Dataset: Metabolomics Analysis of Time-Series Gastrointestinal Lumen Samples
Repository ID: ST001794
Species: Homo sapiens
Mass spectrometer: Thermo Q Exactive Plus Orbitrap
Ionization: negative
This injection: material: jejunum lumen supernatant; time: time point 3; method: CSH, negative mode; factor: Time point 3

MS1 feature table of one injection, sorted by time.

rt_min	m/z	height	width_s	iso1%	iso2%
9.37	492.3608	2.1e5	7	-	-
9.37	232.9645	7.6e4	2	-	-
9.38	358.9451	2.2e5	4	-	-
9.38	276.9420	2.0e5	7	-	-
9.38	795.5928	1.3e5	5	-	-
9.38	370.2429	1.2e5	3	-	-
9.40	262.9754	1.8e5	15	-	-
9.40	394.2866	1.1e5	7	-	-
9.41	212.1265	6.3e5	3	-	-
9.41	140.9854	2.3e5	3	-	-
9.41	220.9948	1.3e5	3	-	-
9.42	383.1737	1.3e5	18	-	-
9.42	398.9859	2.1e5	7	-	-
9.42	186.1124	1.3e5	2	-	-
9.42	434.9798	1.1e5	12	-	-
9.42	154.9948	9.7e4	5	-	-
9.43	135.0343	2.6e5	9	-	-
9.43	281.2477	1.5e5	4	-	-
9.43	300.9112	1.4e5	7	-	-
9.43	418.9119	1.4e5	3	-	-
9.43	374.0126	1.3e5	3	-	-
9.43	256.0821	1.3e5	2	-	-
9.44	137.0260	2.2e5	8	-	-
9.44	262.0201	2.2e5	9	-	-
9.44	391.2755	1.3e5	3	-	-
9.44	508.9350	1.1e5	9	-	-
9.44	212.9268	2.8e5	2	-	-
9.44	211.2264	2.7e5	4	-	-
9.45	409.2436	1.2e5	4	-	-
9.46	318.9792	1.3e5	3	-	-
9.46	325.1833	1.7e5	5	-	-
9.46	215.0670	1.0e5	3	-	-
9.48	139.0055	2.9e5	3	-	-
9.48	420.3214	1.2e5	8	-	-
9.48	213.0149	7.7e4	10	-	-
9.48	212.0975	2.2e5	5	-	-
9.48	359.1525	7.3e4	22	-	-
9.49	212.1344	6.0e5	4	-	-
9.49	384.9705	1.4e5	3	-	-
9.49	277.0273	1.2e5	4	-	-
9.49	374.8937	1.2e5	7	-	-
9.50	414.8858	1.2e5	2	-	-
9.51	137.0259	2.3e5	6	-	-
9.51	212.0993	2.0e5	6	-	-
9.51	213.0202	1.7e5	23	-	-
9.51	292.8905	1.6e5	8	-	-
9.51	382.9549	1.1e5	5	-	-
9.52	213.0890	1.9e5	12	-	-
9.54	135.0342	2.5e5	9	-	-
9.55	211.2240	2.1e5	3	-	-
9.55	819.6378	1.8e5	5	-	-
9.55	507.3729	1.8e5	2	-	-
9.55	494.9198	1.5e5	2	-	-
9.55	418.9660	1.2e5	3	-	-
9.55	297.9966	7.1e4	7	-	-
9.56	316.9836	2.5e5	3	-	-
9.56	121.0279	1.4e5	9	-	-
9.56	141.0104	1.8e5	5	-	-
9.57	234.9198	1.6e5	6	-	-
9.57	266.9623	7.2e4	19	-	-
9.58	213.1360	1.5e5	7	-	-
9.59	215.0811	9.3e4	7	-	-
9.59	337.2353	7.5e4	4	-	-
9.59	322.8930	7.4e4	5	-	-
9.60	212.0451	9.1e4	4	-	-
9.61	374.0128	1.2e5	7	-	-
9.61	148.1116	1.6e5	9	-	-
9.61	171.1013	1.4e5	4	-	-
9.62	196.0238	1.1e5	12	-	-
9.62	216.9957	7.3e4	14	-	-
9.63	218.9624	1.2e5	9	-	-
9.64	212.0960	3.0e5	22	-	-
9.64	135.0342	2.5e5	5	-	-
9.64	137.0259	2.3e5	5	-	-
9.64	362.9808	1.2e5	3	-	-
9.64	486.8991	1.1e5	8	-	-
9.64	176.9824	1.7e5	10	-	-
9.65	358.9450	2.4e5	4	-	-
9.65	129.0905	1.3e5	7	-	-
9.66	445.2201	2.1e5	4	-	-
9.66	619.4599	1.3e5	4	-	-
9.66	405.3028	7.4e4	3	-	-
9.66	166.9924	7.2e4	27	-	-
9.66	819.6372	3.8e5	4	-	-
9.66	316.1031	2.1e5	5	-	-
9.66	418.9117	1.5e5	5	-	-
9.66	482.3323	1.3e5	3	-	-
9.67	137.0259	2.2e5	5	-	-
9.67	379.2677	1.6e5	3	-	-
9.67	384.9701	7.2e4	18	-	-
9.67	160.9723	7.2e4	8	-	-
9.68	213.1332	1.7e5	4	-	-
9.68	363.2560	7.3e4	6	-	-
9.69	465.3244	1.2e5	7	-	-
9.69	215.0811	1.1e5	6	-	-
9.69	396.9296	1.6e5	8	-	-
9.70	139.0055	4.1e5	4	-	-
9.71	199.1694	1.3e5	5	-	-
9.71	212.0483	2.3e5	4	-	-
9.71	126.9969	7.6e4	4	-	-
9.72	239.0949	1.6e5	4	-	-
9.73	391.2743	1.3e5	4	-	-
9.74	820.6409	1.7e5	4	-	-
9.74	508.3482	1.2e5	5	-	-
9.76	463.0108	1.2e5	4	-	-
9.77	306.0257	1.5e5	2	-	-
9.77	248.9961	1.3e5	7	-	-
9.77	146.0232	7.2e4	11	-	-
9.78	135.0343	2.6e5	10	-	-
9.79	137.0259	1.6e5	5	-	-
9.79	394.2866	1.2e5	6	-	-
9.79	359.0303	7.2e4	6	-	-
9.80	138.0181	7.6e4	31	-	-
9.80	405.3027	7.2e4	7	-	-
9.81	139.0055	4.1e5	8	-	-
9.81	116.9270	1.3e5	8	-	-
9.81	537.0152	1.3e5	5	-	-
9.81	192.9571	1.2e5	3	-	-
9.81	217.0380	7.3e4	10	-	-
9.82	292.0100	1.2e5	7	-	-
9.83	188.9704	1.6e5	2	-	-
9.83	448.9956	1.3e5	4	-	-
9.83	215.0810	9.5e4	6	-	-
9.84	314.9268	2.9e5	79	-	-
9.84	141.0460	2.4e5	9	-	-
9.84	256.9560	1.3e5	2	-	-
9.84	146.0233	1.1e5	4	-	-
9.85	383.1737	1.3e5	10	-	-
9.86	211.2266	2.8e5	6	-	-
9.86	135.0342	2.4e5	3	-	-
9.86	140.9859	2.2e5	4	-	-
9.87	434.3371	1.7e5	4	-	-
9.87	216.9957	7.8e4	15	-	-
9.87	619.4600	7.3e4	17	-	-
9.87	143.0196	3.0e5	27	-	-
9.87	212.0995	1.6e5	3	-	-
9.87	211.0660	1.2e5	2	-	-
9.87	418.9661	1.1e5	8	-	-
9.87	217.0070	8.0e4	4	-	-
9.87	227.2007	7.8e4	26	-	-
9.88	336.9631	2.3e5	3	-	-
9.88	409.2434	1.2e5	16	-	-
9.89	819.6380	2.3e5	13	-	-
9.89	262.9263	1.4e5	3	-	-
9.89	805.6223	1.3e5	4	-	-
9.89	234.9808	7.7e4	17	-	-
9.90	246.9803	1.2e5	5	-	-
9.90	135.0342	3.0e5	3	-	-
9.90	379.2677	1.6e5	4	-	-
9.90	483.3265	1.2e5	21	-	-
9.90	405.3027	7.7e4	6	-	-
9.91	266.9624	1.3e5	3	-	-
9.91	404.9504	7.3e4	13	-	-
9.92	220.0190	1.2e5	3	-	-
9.93	212.0477	2.4e5	4	-	-
9.94	482.9845	1.6e5	3	-	-
9.94	171.1014	1.6e5	2	-	-
9.94	181.0080	1.4e5	8	-	-
9.95	391.2740	1.5e5	3	-	-
9.97	370.8672	1.5e5	8	-	-
9.97	212.1099	1.3e5	4	-	-
9.97	382.9142	1.3e5	4	-	-
9.97	508.9352	1.2e5	5	-	-
9.99	139.0055	3.7e5	6	-	-
10.00	212.0992	1.5e5	4	-	-
10.00	212.0550	4.6e5	73	-	-
10.01	212.9260	2.9e5	3	-	-
10.02	212.0484	1.8e5	6	-	-
10.02	391.2751	1.4e5	3	-	-
10.02	213.0143	1.3e5	3	-	-
10.03	212.1031	1.0e5	4	-	-
10.04	157.0105	7.3e4	23	-	-
10.04	619.4595	1.3e5	2	-	-
10.05	434.3371	1.9e5	5	-	-
10.06	286.9110	1.6e5	5	-	-
10.07	287.9935	2.2e5	4	-	-
10.07	483.3262	1.1e5	4	-	-
10.08	135.0338	3.0e5	3	-	-
10.08	213.0890	2.2e5	27	-	-
10.09	136.9896	1.3e5	5	-	-
10.09	156.9422	1.2e5	12	-	-
10.09	272.0952	7.8e4	20	-	-
10.09	482.3318	7.6e4	17	-	-
10.09	418.9117	1.0e5	35	-	-
10.09	274.9709	7.9e4	4	-	-
10.10	215.0806	7.2e4	6	-	-
10.11	316.1031	2.3e5	10	-	-
10.11	300.9111	1.3e5	9	-	-
10.11	159.9774	8.3e4	37	-	-
10.13	297.9967	1.0e5	2	-	-
10.14	212.0993	2.1e5	8	-	-
10.14	135.0342	2.4e5	10	-	-
10.14	240.9445	2.1e5	13	-	-
10.14	577.4134	1.5e5	7	-	-
10.14	494.9195	1.4e5	3	-	-
10.14	318.9793	7.2e4	9	-	-
10.15	215.0670	8.2e4	4	-	-
10.16	278.9378	1.2e5	6	-	-
10.16	359.0304	7.5e4	12	-	-
10.16	232.9644	7.2e4	4	-	-
